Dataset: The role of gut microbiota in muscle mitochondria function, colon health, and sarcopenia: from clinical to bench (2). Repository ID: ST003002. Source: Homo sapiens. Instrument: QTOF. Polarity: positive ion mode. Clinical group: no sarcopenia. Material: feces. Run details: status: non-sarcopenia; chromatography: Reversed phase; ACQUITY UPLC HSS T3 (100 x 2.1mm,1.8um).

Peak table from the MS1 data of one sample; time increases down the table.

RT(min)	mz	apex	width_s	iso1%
12.18	432.9	1.3e3	4	-
12.18	160.0	1.3e3	9	-
12.18	103.0	7.1e2	5	-
12.18	590.9	7.0e2	4	-
12.18	316.0	6.8e2	4	-
12.18	199.0	6.7e2	9	-
12.18	175.0	6.3e2	9	-
12.18	318.0	2.9e2	2	-
12.18	374.9	5.8e2	12	-
12.18	358.9	3.2e2	6	-
12.19	532.9	3.6e2	6	-
12.19	292.9	3.5e2	3	-
12.20	356.9	6.9e2	10	-
12.21	279.0	3.7e2	3	-
12.22	281.0	2.5e2	3	-
12.23	381.3	4.3e2	10	-
12.26	456.9	3.1e2	8	-
12.27	503.0	3.0e2	4	-
12.28	345.0	5.3e2	14	-
12.29	105.0	1.2e3	11	-
12.34	272.9	3.3e2	3	-
12.38	186.1	2.7e2	6	-
12.40	74.9	6.6e2	3	-
12.40	80.9	5.0e2	4	-
12.40	116.0	4.6e2	2	-
12.41	87.0	8.8e2	13	-
12.42	205.1	4.6e2	8	-
12.44	163.1	1.2e3	18	-
12.45	89.1	4.2e2	15	-
12.47	107.1	5.2e2	18	-
12.48	257.0	2.0e3	9	-
12.48	181.0	1.6e3	13	-
12.48	339.0	4.5e2	5	-
12.51	263.0	3.7e2	6	-
12.56	160.0	3.5e2	5	-
12.58	187.1	4.9e2	13	-
12.58	108.0	4.7e2	18	-
12.61	160.0	4.2e2	8	-
12.61	71.0	4.2e2	5	-
12.61	103.0	3.1e2	12	-
12.62	205.1	2.7e2	3	-
12.63	83.0	2.7e2	7	-
12.66	143.0	1.3e3	18	-
12.66	145.0	3.3e2	8	-
12.72	71.0	3.8e2	4	-
12.80	136.9	1.3e3	30	-
12.83	177.9	1.7e3	25	-
12.83	87.9	6.1e2	17	-
12.89	195.0	4.5e2	19	-
12.89	78.0	2.9e2	3	-
12.92	71.0	4.4e2	9	-
12.94	74.9	2.9e2	6	-
12.99	116.4	3.9e2	24	-
13.00	106.0	2.1e3	42	-
13.00	159.0	1.0e3	7	-
13.00	131.0	3.2e2	7	-
13.01	71.9	3.1e2	4	-
13.01	81.9	3.0e2	5	-
13.02	100.0	4.6e2	8	-
13.02	108.0	2.9e2	11	-
13.02	141.0	2.7e2	3	-
13.03	145.0	7.8e2	35	-
13.03	90.9	3.0e2	5	-
13.04	143.0	1.1e3	22	-
13.06	71.0	7.0e2	7	-
13.06	141.0	4.3e2	3	-
13.07	234.9	3.5e2	22	-
13.08	114.0	1.1e3	21	-
13.08	71.9	4.7e2	3	-
13.10	141.0	4.1e2	3	-
13.11	159.0	1.7e3	5	-
13.11	100.0	5.5e2	10	-
13.11	105.0	3.8e2	6	-
13.11	131.0	2.8e2	5	-
13.14	71.0	9.7e2	12	-
13.14	86.0	2.9e2	8	-
13.19	105.0	5.8e2	5	-
13.20	143.0	1.2e3	12	-
13.20	100.1	4.0e2	17	-
13.23	105.0	5.2e2	3	-
13.24	114.0	1.1e3	5	-
13.24	131.0	4.2e2	14	-
13.25	213.0	3.3e2	5	-
13.25	305.9	2.6e2	3	-
13.29	105.0	4.9e2	2	-
13.29	71.9	4.7e2	4	-
13.30	99.0	1.1e3	45	-
13.30	109.0	4.7e2	49	-
13.30	90.9	3.3e2	21	-
13.31	126.0	4.0e2	14	-
13.32	229.9	3.3e2	4	-
13.32	160.9	2.7e2	5	-
13.33	114.0	1.0e3	5	-
13.35	72.0	5.4e2	5	-
13.35	132.0	2.9e2	9	-
13.36	86.0	2.9e2	18	-
13.39	72.0	6.1e2	6	-
13.41	103.0	2.7e2	6	-
13.42	114.0	9.4e2	2	-
13.43	91.0	3.0e2	24	-
13.45	259.9	3.4e2	5	-
13.45	116.9	2.6e2	4	-
13.47	105.0	7.2e2	14	-
13.47	195.0	2.6e2	5	-
13.47	149.0	2.5e2	3	-
13.48	143.0	1.3e3	2	-
13.48	114.0	9.3e2	3	-
13.48	100.1	2.5e2	3	-
13.50	91.0	3.2e2	9	-
13.53	72.0	6.9e2	7	-
13.53	74.9	3.8e2	32	-
13.53	234.9	3.5e2	12	-
13.53	159.0	2.8e2	3	-
13.55	144.0	2.9e2	5	-
13.55	114.0	1.1e3	7	-
13.55	105.0	7.1e2	2	-
13.57	233.0	3.0e2	23	-
13.59	55.9	2.8e2	5	-
13.60	100.1	4.1e2	13	-
13.60	184.0	2.6e2	4	-
13.61	127.0	2.8e2	9	-
13.62	105.0	7.0e2	7	-
13.62	206.0	4.1e2	35	-
13.62	132.0	3.5e2	16	-
13.65	72.0	6.5e2	7	-
13.66	114.0	1.0e3	5	-
13.66	101.0	3.8e2	49	-
13.67	91.0	3.2e2	7	-
13.67	116.9	3.0e2	6	-
13.67	131.0	2.9e2	3	-
13.69	184.0	3.1e2	5	-
13.70	159.0	3.1e2	12	-
13.70	194.0	2.5e2	5	-
13.72	105.0	6.8e2	6	-
13.72	101.0	4.2e2	14	-
13.72	217.0	3.7e2	6	-
13.73	81.0	3.2e2	10	-
13.74	126.0	5.6e2	26	-
13.74	192.0	2.9e2	7	-
13.75	371.9	3.8e2	16	-
13.76	184.0	4.0e2	2	-
13.76	91.0	3.2e2	5	-
13.78	61.5	4.5e2	12	-
13.82	114.0	1.0e3	9	-
13.82	72.0	6.9e2	6	-
13.84	100.0	1.2e3	47	-
13.85	241.0	2.5e2	3	-
13.85	86.0	2.8e2	6	-
13.90	72.0	7.3e2	4	-
13.92	116.9	2.9e2	4	-
13.93	127.0	3.7e2	14	-
